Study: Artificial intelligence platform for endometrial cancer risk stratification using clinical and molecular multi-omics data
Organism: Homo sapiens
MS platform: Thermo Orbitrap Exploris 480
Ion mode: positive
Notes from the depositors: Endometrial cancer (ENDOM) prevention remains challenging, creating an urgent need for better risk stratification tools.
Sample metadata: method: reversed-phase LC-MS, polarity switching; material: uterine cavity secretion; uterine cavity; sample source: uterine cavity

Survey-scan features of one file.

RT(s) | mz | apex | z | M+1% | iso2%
382 | 109.101 | 1.7e6 | - | - | -
382 | 229.180 | 1.5e6 | - | - | -
382 | 238.180 | 1.4e6 | - | - | -
382 | 861.386 | 9.1e5 | - | - | -
382 | 286.238 | 9.1e5 | - | - | -
382 | 317.211 | 8.6e5 | - | - | -
382 | 99.512 | 7.9e5 | - | - | -
382 | 208.170 | 7.9e5 | - | - | -
383 | 301.201 | 7.9e6 | 1 | 19 | -
383 | 341.193 | 6.3e6 | - | - | -
383 | 257.175 | 4.6e6 | 1 | 14 | -
383 | 250.178 | 2.8e6 | - | - | -
383 | 81.070 | 1.6e6 | - | - | -
383 | 293.163 | 1.3e6 | - | - | -
383 | 298.238 | 1.3e6 | - | - | -
385 | 359.236 | 1.5e6 | - | - | -
385 | 340.248 | 1.2e6 | - | - | -
385 | 524.205 | 9.8e5 | - | - | -
386 | 399.139 | 6.3e6 | 1 | 19 | -
386 | 377.157 | 2.0e6 | - | - | -
386 | 299.139 | 2.0e6 | - | - | -
387 | 615.180 | 7.0e6 | 1 | 36 | 9
387 | 214.253 | 2.0e6 | - | - | -
387 | 258.280 | 8.9e5 | - | - | -
387 | 681.277 | 1.4e6 | 1 | 36 | -
388 | 149.023 | 1.8e6 | - | - | -
388 | 539.453 | 1.2e6 | - | - | -
389 | 200.237 | 2.1e6 | - | - | -
389 | 865.137 | 1.2e6 | 3 | 119 | -
389 | 561.435 | 1.0e6 | 1 | 44 | -
389 | 407.327 | 9.4e5 | - | - | -
389 | 310.272 | 1.2e6 | - | - | -
389 | 186.222 | 1.1e6 | - | - | -
390 | 319.149 | 2.7e6 | 1 | 16 | -
390 | 375.214 | 2.0e6 | 1 | 30 | -
390 | 317.211 | 1.3e6 | - | - | -
390 | 299.201 | 1.0e6 | - | - | -
391 | 256.264 | 1.0e6 | - | - | -
391 | 335.221 | 8.1e5 | - | - | -
391 | 377.230 | 3.0e6 | 1 | 18 | -
391 | 301.216 | 2.4e6 | - | - | -
391 | 319.227 | 1.7e6 | - | - | -
391 | 379.257 | 9.8e5 | - | - | -
392 | 353.230 | 1.8e6 | 1 | 32 | -
392 | 277.216 | 9.0e5 | - | - | -
393 | 244.264 | 6.3e6 | 1 | 17 | -
393 | 254.248 | 2.0e6 | - | - | -
393 | 384.274 | 1.2e6 | - | - | -
393 | 272.259 | 3.1e6 | 1 | 22 | -
393 | 360.274 | 1.6e6 | - | - | -
393 | 268.999 | 8.7e5 | - | - | -
394 | 266.173 | 2.1e6 | - | - | -
394 | 451.173 | 8.3e5 | - | - | -
395 | 250.178 | 1.1e7 | 1 | 14 | -
395 | 228.196 | 8.6e6 | 1 | 14 | -
395 | 193.159 | 1.6e6 | - | - | -
395 | 175.148 | 1.5e6 | - | - | -
395 | 211.169 | 1.4e6 | - | - | -
395 | 212.165 | 1.1e6 | - | - | -
395 | 244.191 | 9.7e5 | - | - | -
395 | 95.086 | 9.1e5 | - | - | -
395 | 292.227 | 9.6e5 | - | - | -
396 | 307.053 | 3.0e6 | - | - | -
396 | 414.300 | 2.2e6 | 1 | 27 | -
396 | 271.188 | 2.1e6 | - | - | -
396 | 303.218 | 1.9e6 | - | - | -
396 | 325.200 | 8.0e5 | - | - | -
397 | 285.071 | 8.3e6 | 1 | 12 | -
397 | 223.097 | 6.1e6 | 1 | 12 | -
397 | 263.089 | 3.2e6 | 1 | 12 | -
397 | 589.229 | 2.1e6 | 1 | 44 | -
397 | 283.154 | 1.4e6 | - | - | -
397 | 310.272 | 1.2e6 | - | - | -
397 | 416.258 | 1.0e6 | - | - | -
398 | 342.264 | 6.3e6 | 1 | 23 | -
398 | 275.123 | 4.7e6 | 1 | 11 | -
398 | 297.105 | 2.5e6 | - | - | -
398 | 253.141 | 1.2e6 | - | - | -
399 | 255.159 | 2.9e6 | - | - | -
399 | 649.250 | 1.5e6 | 1 | 45 | -
399 | 277.141 | 1.1e6 | - | - | -
399 | 195.138 | 8.7e5 | - | - | -
399 | 861.636 | 9.2e5 | - | - | -
399 | 225.149 | 8.6e5 | - | - | -
400 | 354.262 | 1.0e6 | - | - | -
400 | 333.153 | 9.7e5 | - | - | -
401 | 138.089 | 1.2e6 | - | - | -
401 | 140.105 | 1.2e6 | - | - | -
401 | 330.264 | 9.3e5 | - | - | -
401 | 603.342 | 1.8e6 | 1 | 34 | -
402 | 655.237 | 1.1e7 | 1 | 39 | 9
402 | 244.264 | 5.1e6 | 1 | 18 | -
402 | 255.074 | 4.4e6 | - | - | -
402 | 70.362 | 2.2e6 | - | - | -
402 | 277.055 | 1.6e6 | - | - | -
402 | 332.219 | 1.1e6 | - | - | -
402 | 953.275 | 9.8e5 | - | - | -
402 | 677.219 | 8.4e5 | - | - | -
403 | 98.984 | 1.4e7 | - | - | -
403 | 74.060 | 1.3e7 | - | - | -
403 | 299.270 | 4.9e6 | 1 | 18 | -
403 | 321.251 | 2.3e6 | - | - | -
403 | 792.567 | 1.7e6 | 1 | 31 | -
403 | 357.322 | 1.6e6 | - | - | -
403 | 282.243 | 8.1e5 | - | - | -
404 | 76.076 | 3.1e6 | - | - | -
404 | 413.137 | 2.0e6 | - | - | -
404 | 748.541 | 1.2e6 | - | - | -
405 | 212.237 | 6.7e6 | 1 | 17 | -
405 | 200.165 | 2.4e6 | - | - | -
405 | 91.053 | 1.2e6 | - | - | -
405 | 704.515 | 1.6e6 | - | - | -
405 | 665.246 | 1.4e6 | - | - | -
405 | 131.085 | 9.1e5 | - | - | -
406 | 478.197 | 2.0e6 | 1 | 22 | -
406 | 660.489 | 1.9e6 | 1 | 44 | -
406 | 292.202 | 1.6e6 | - | - | -
406 | 274.144 | 9.4e5 | - | - | -
407 | 74.060 | 1.4e7 | - | - | -
407 | 463.364 | 1.3e7 | 1 | 32 | 5
407 | 477.346 | 5.6e6 | 1 | 27 | -
407 | 296.259 | 3.8e6 | 1 | 19 | -
407 | 616.463 | 2.0e6 | - | - | -
407 | 414.215 | 2.0e6 | - | - | -
407 | 491.359 | 1.3e6 | - | - | -
407 | 279.232 | 1.3e6 | - | - | -
407 | 493.374 | 1.1e6 | - | - | -
407 | 394.270 | 9.1e5 | - | - | -
407 | 336.251 | 5.8e6 | 1 | 28 | -
407 | 277.118 | 2.7e6 | - | - | -
407 | 354.261 | 1.9e6 | - | - | -
407 | 278.248 | 1.4e6 | - | - | -
407 | 261.222 | 1.0e6 | - | - | -
408 | 412.321 | 8.7e6 | 1 | 31 | -
408 | 304.282 | 1.4e6 | - | - | -
409 | 290.269 | 8.1e6 | 1 | 16 | -
409 | 208.133 | 3.8e6 | - | - | -
409 | 90.091 | 3.2e6 | - | - | -
409 | 254.248 | 2.3e6 | - | - | -
409 | 615.245 | 2.0e6 | - | - | -
409 | 971.282 | 1.8e6 | - | - | -
409 | 329.005 | 1.4e6 | - | - | -
409 | 327.008 | 1.3e6 | - | - | -
409 | 572.437 | 1.3e6 | - | - | -
409 | 310.236 | 1.2e6 | - | - | -
409 | 386.290 | 8.1e5 | - | - | -
409 | 971.033 | 2.1e6 | - | - | -
409 | 352.246 | 1.4e6 | - | - | -
409 | 528.410 | 1.3e6 | - | - | -
410 | 74.060 | 1.3e7 | - | - | -
410 | 246.153 | 9.4e6 | 1 | 13 | -
410 | 485.240 | 3.1e6 | - | - | -
411 | 204.102 | 9.7e6 | 1 | 13 | -
411 | 160.076 | 3.8e6 | - | - | -
411 | 463.259 | 2.7e6 | - | - | -
411 | 175.099 | 2.3e6 | - | - | -
411 | 286.144 | 2.3e6 | - | - | -
411 | 202.086 | 2.1e6 | - | - | -
411 | 295.142 | 1.9e6 | - | - | -
411 | 290.187 | 1.6e6 | - | - | -
411 | 351.137 | 1.1e6 | - | - | -
411 | 971.537 | 1.1e6 | - | - | -
412 | 86.097 | 1.0e7 | - | - | -
412 | 445.314 | 9.5e5 | - | - | -
412 | 154.120 | 9.4e5 | - | - | -
412 | 287.139 | 8.5e5 | - | - | -
413 | 534.317 | 9.8e6 | 1 | 24 | -
413 | 256.300 | 2.5e6 | 1 | 18 | -
413 | 324.287 | 1.5e6 | - | - | -
413 | 392.280 | 1.1e6 | - | - | -
413 | 346.332 | 9.9e5 | - | - | -
413 | 475.243 | 9.9e5 | - | - | -
413 | 401.287 | 8.3e5 | - | - | -
414 | 386.290 | 1.5e6 | - | - | -
415 | 304.285 | 8.6e6 | 1 | 19 | -
415 | 469.183 | 2.4e6 | - | - | -
415 | 429.191 | 1.9e6 | - | - | -
415 | 647.271 | 1.3e6 | - | - | -
415 | 368.279 | 1.0e7 | 1 | 20 | -
417 | 255.064 | 6.3e6 | 1 | 10 | -
417 | 415.211 | 2.8e6 | - | - | -
417 | 437.193 | 2.5e6 | 1 | 29 | -
417 | 255.157 | 2.4e6 | - | - | -
417 | 473.264 | 2.0e6 | - | - | -
417 | 171.138 | 1.7e6 | - | - | -
417 | 487.138 | 1.5e6 | - | - | -
417 | 547.219 | 4.9e6 | 1 | 32 | -
417 | 280.264 | 2.9e6 | 1 | 21 | -
417 | 467.194 | 1.3e6 | - | - | -
417 | 445.212 | 9.9e5 | - | - | -
417 | 302.215 | 8.5e5 | - | - | -
417 | 340.041 | 8.1e5 | - | - | -
418 | 569.201 | 1.5e6 | - | - | -
418 | 356.279 | 9.3e5 | - | - | -
419 | 258.280 | 7.4e6 | 1 | 18 | -
419 | 283.238 | 3.1e6 | 1 | 16 | -
419 | 305.220 | 2.3e6 | - | - | -
419 | 224.187 | 9.3e5 | - | - | -
419 | 297.133 | 1.1e7 | 1 | 20 | 6
419 | 254.212 | 1.9e6 | - | - | -
419 | 469.162 | 1.9e6 | - | - | -
419 | 294.204 | 1.5e6 | - | - | -
419 | 269.175 | 1.2e6 | - | - | -
420 | 808.560 | 8.2e5 | - | - | -
421 | 344.279 | 1.3e7 | 1 | 23 | -
421 | 334.235 | 2.2e6 | - | - | -
421 | 102.126 | 2.0e6 | - | - | -
421 | 764.535 | 1.3e6 | - | - | -
422 | 209.154 | 1.4e6 | - | - | -
422 | 228.269 | 8.9e5 | - | - | -
422 | 631.142 | 8.5e5 | - | - | -
423 | 86.097 | 9.5e6 | - | - | -
423 | 720.510 | 2.2e6 | 1 | 39 | -
423 | 279.123 | 1.9e6 | 1 | 23 | -
423 | 269.129 | 1.3e6 | 1 | 21 | -
423 | 133.065 | 5.4e6 | 1 | 10 | -
423 | 431.206 | 2.0e6 | 1 | 36 | -
424 | 489.224 | 9.1e6 | 1 | 34 | -
424 | 484.269 | 8.4e6 | 1 | 31 | -
424 | 209.117 | 5.7e6 | 1 | 18 | -
424 | 676.484 | 2.7e6 | 1 | 47 | -
424 | 603.520 | 1.7e6 | 1 | 59 | -
424 | 722.651 | 1.7e6 | 1 | 50 | -
424 | 660.490 | 1.7e6 | 1 | 29 | -
424 | 415.153 | 1.6e6 | - | - | -
424 | 659.486 | 1.5e6 | - | - | -
424 | 299.164 | 8.7e5 | - | - | -
424 | 752.662 | 8.2e5 | - | - | -
424 | 500.130 | 8.0e5 | - | - | -
425 | 71.502 | 2.1e6 | - | - | -
425 | 738.645 | 1.5e6 | 1 | 47 | -
425 | 583.756 | 1.2e6 | - | - | -
425 | 75.510 | 1.1e6 | - | - | -
425 | 583.255 | 1.1e7 | 1 | 38 | 8
425 | 632.457 | 3.8e6 | 1 | 34 | -
425 | 272.295 | 3.2e6 | 1 | 25 | -
425 | 605.237 | 1.3e6 | 1 | 30 | -
426 | 295.260 | 2.8e6 | - | - | -
426 | 91.054 | 2.4e6 | - | - | -
427 | 432.238 | 1.0e7 | 1 | 38 | 4
427 | 135.080 | 6.9e6 | 1 | 14 | -
427 | 103.132 | 6.6e6 | 1 | 5 | -
427 | 281.139 | 5.6e6 | 1 | 13 | -
427 | 588.431 | 4.5e6 | 1 | 40 | -
427 | 516.295 | 3.5e6 | 1 | 30 | -
427 | 851.397 | 2.7e6 | 1 | 53 | -
427 | 412.306 | 2.6e6 | 1 | 24 | -
427 | 295.118 | 2.4e6 | - | - | -
427 | 107.086 | 2.3e6 | - | - | -
427 | 397.201 | 2.0e6 | - | - | -
427 | 447.310 | 1.6e6 | - | - | -
427 | 105.070 | 1.1e6 | - | - | -
427 | 189.086 | 1.5e6 | - | - | -
427 | 538.350 | 1.5e6 | - | - | -
427 | 267.123 | 8.5e5 | - | - | -
428 | 544.405 | 4.7e6 | - | - | -
428 | 201.164 | 1.0e6 | - | - | -
429 | 86.097 | 1.1e7 | - | - | -
429 | 104.107 | 5.3e6 | - | - | -
429 | 339.154 | 1.3e6 | - | - | -
429 | 304.285 | 1.4e7 | 1 | 17 | -
429 | 316.321 | 8.6e6 | - | - | -
429 | 260.168 | 9.7e5 | - | - | -
429 | 772.542 | 9.2e5 | 1 | 55 | -
430 | 500.379 | 3.8e6 | 1 | 23 | -
430 | 312.254 | 1.2e6 | - | - | -
430 | 728.515 | 1.1e6 | 1 | 47 | -
430 | 683.319 | 1.0e6 | 1 | 40 | -
430 | 1125.818 | 8.8e5 | - | - | -
431 | 704.515 | 9.9e5 | - | - | -
431 | 456.353 | 3.3e6 | 1 | 29 | -
431 | 355.263 | 1.6e6 | 1 | 30 | -
431 | 373.187 | 1.1e6 | - | - | -
431 | 660.489 | 9.5e5 | 1 | 40 | -
432 | 172.170 | 2.2e6 | - | - | -
432 | 1125.443 | 1.4e6 | - | - | -
432 | 684.489 | 1.3e6 | 1 | 32 | -
433 | 75.055 | 3.8e6 | - | - | -
433 | 453.369 | 1.9e6 | 1 | 29 | -
433 | 277.216 | 1.3e6 | - | - | -
433 | 358.295 | 4.6e6 | 1 | 24 | -
433 | 412.326 | 2.2e6 | - | - | -
433 | 1125.566 | 1.5e6 | - | - | -
433 | 294.243 | 1.4e6 | - | - | -
433 | 284.295 | 1.3e6 | - | - | -
433 | 1125.192 | 1.2e6 | - | - | -
433 | 417.282 | 9.9e5 | - | - | -
433 | 295.227 | 8.8e5 | - | - | -
433 | 616.463 | 8.4e5 | - | - | -
434 | 240.232 | 6.5e6 | 1 | 17 | -
434 | 343.296 | 4.5e6 | 1 | 26 | -
434 | 365.277 | 3.3e6 | 1 | 19 | -
434 | 388.306 | 3.1e6 | - | - | -
434 | 512.242 | 2.3e6 | 1 | 34 | -
434 | 272.295 | 1.9e6 | - | - | -
434 | 1125.318 | 1.7e6 | - | - | -
434 | 640.463 | 1.5e6 | 1 | 49 | -
434 | 851.397 | 1.5e6 | 1 | 70 | -
434 | 1000.506 | 1.2e6 | - | - | -
434 | 534.224 | 9.2e5 | - | - | -
434 | 238.120 | 8.9e5 | - | - | -
434 | 300.253 | 8.0e5 | - | - | -
435 | 453.188 | 1.3e7 | 1 | 29 | 5
435 | 297.133 | 6.2e6 | 1 | 18 | -
435 | 394.295 | 6.2e6 | 1 | 31 | -
435 | 133.065 | 3.7e6 | - | - | -
435 | 332.331 | 3.2e6 | 1 | 23 | -
435 | 431.206 | 2.6e6 | 1 | 25 | -
435 | 279.123 | 1.9e6 | 1 | 21 | -
435 | 250.147 | 1.5e6 | - | - | -
435 | 469.162 | 1.2e6 | 1 | 37 | -
435 | 572.436 | 1.0e6 | - | - | -
435 | 351.274 | 8.1e5 | - | - | -
435 | 411.180 | 8.1e5 | - | - | -
435 | 596.437 | 1.5e6 | 1 | 39 | -
435 | 594.160 | 1.4e6 | - | - | -
435 | 373.256 | 1.1e6 | - | - | -
435 | 102.124 | 1.1e6 | - | - | -
435 | 368.301 | 1.0e6 | - | - | -
435 | 102.123 | 9.1e5 | - | - | -
435 | 443.254 | 8.6e5 | - | - | -
435 | 601.392 | 8.6e5 | - | - | -
435 | 480.213 | 8.4e5 | - | - | -
436 | 541.421 | 2.3e6 | 1 | 40 | -
436 | 563.403 | 1.8e6 | 1 | 33 | -
437 | 432.311 | 2.1e6 | 1 | 29 | -
437 | 159.117 | 1.2e6 | - | - | -
437 | 552.411 | 1.2e6 | - | - | -
437 | 301.141 | 8.7e5 | - | - | -
437 | 414.300 | 8.7e6 | 1 | 31 | 6
437 | 472.303 | 4.7e6 | 1 | 32 | -
437 | 494.285 | 2.0e6 | 1 | 33 | -
437 | 307.248 | 1.3e6 | - | - | -
437 | 329.230 | 9.8e5 | - | - | -
437 | 447.310 | 9.7e5 | - | - | -
438 | 370.295 | 1.4e7 | 1 | 24 | 3
438 | 325.201 | 9.7e5 | - | - | -
438 | 332.220 | 8.2e5 | - | - | -
439 | 548.240 | 1.4e6 | 1 | 23 | -
439 | 508.385 | 9.0e5 | 1 | 30 | -
439 | 292.226 | 8.3e5 | - | - | -
439 | 526.258 | 2.9e6 | 1 | 34 | -
439 | 263.222 | 1.3e6 | - | - | -
440 | 86.097 | 1.1e7 | - | - | -
440 | 209.117 | 4.5e6 | 1 | 12 | -
440 | 72.081 | 4.0e6 | - | - | -
440 | 285.204 | 1.8e6 | - | - | -
440 | 313.102 | 1.3e6 | - | - | -
440 | 251.128 | 1.3e6 | - | - | -
440 | 252.269 | 1.2e6 | - | - | -
440 | 322.272 | 1.1e6 | - | - | -
441 | 300.290 | 6.3e6 | 1 | 24 | -
441 | 221.117 | 3.3e6 | 1 | 11 | -
441 | 415.188 | 2.5e6 | 1 | 24 | -
441 | 354.227 | 1.3e6 | - | - | -
441 | 277.180 | 1.3e6 | - | - | -
441 | 175.112 | 1.3e6 | - | - | -
441 | 203.107 | 9.1e5 | - | - | -
442 | 338.267 | 7.5e6 | 1 | 19 | -
442 | 336.251 | 7.5e6 | 1 | 21 | -
442 | 296.259 | 3.2e6 | - | - | -
442 | 298.274 | 2.8e6 | 1 | 21 | -
442 | 241.178 | 2.1e6 | - | - | -
442 | 280.264 | 1.2e6 | - | - | -
442 | 669.458 | 8.5e5 | - | - | -
443 | 480.213 | 2.3e6 | 1 | 32 | -
443 | 340.357 | 1.8e6 | 1 | 25 | -
443 | 334.235 | 9.7e5 | - | - | -
443 | 312.254 | 1.4e6 | - | - | -
443 | 647.445 | 1.2e6 | 2 | 63 | -
443 | 604.327 | 1.0e6 | - | - | -
443 | 198.185 | 9.4e5 | - | - | -
444 | 438.321 | 1.6e6 | - | - | -
444 | 451.173 | 1.3e6 | 1 | 27 | -
445 | 625.432 | 1.9e6 | 2 | 56 | -
445 | 302.269 | 1.4e6 | - | - | -
445 | 295.227 | 8.9e5 | - | - | -
445 | 330.337 | 1.4e7 | 1 | 24 | -
446 | 540.366 | 7.5e6 | 1 | 33 | 7
446 | 603.419 | 2.7e6 | 2 | 71 | -
446 | 284.331 | 2.6e6 | 1 | 22 | -
446 | 562.348 | 2.3e6 | 1 | 28 | -
447 | 396.311 | 4.5e6 | 1 | 24 | -
447 | 581.406 | 3.6e6 | 2 | 69 | -
447 | 327.078 | 1.1e6 | - | - | -
447 | 464.283 | 1.2e6 | 1 | 31 | -
448 | 338.267 | 1.0e7 | 1 | 20 | 3
448 | 559.393 | 5.8e6 | 2 | 54 | -
448 | 298.274 | 4.3e6 | 1 | 28 | -
448 | 222.149 | 1.8e6 | - | - | -
448 | 309.206 | 1.7e6 | - | - | -
448 | 316.284 | 1.2e6 | - | - | -
448 | 280.264 | 1.1e6 | - | - | -
448 | 254.248 | 1.0e6 | - | - | -
448 | 472.304 | 8.3e5 | - | - | -
449 | 72.081 | 4.3e6 | 1 | 8 | -
449 | 302.305 | 1.6e6 | 1 | 31 | -
449 | 537.379 | 7.8e6 | 2 | 53 | -
449 | 277.110 | 4.9e6 | 1 | 18 | -
449 | 370.295 | 2.3e6 | - | - | -
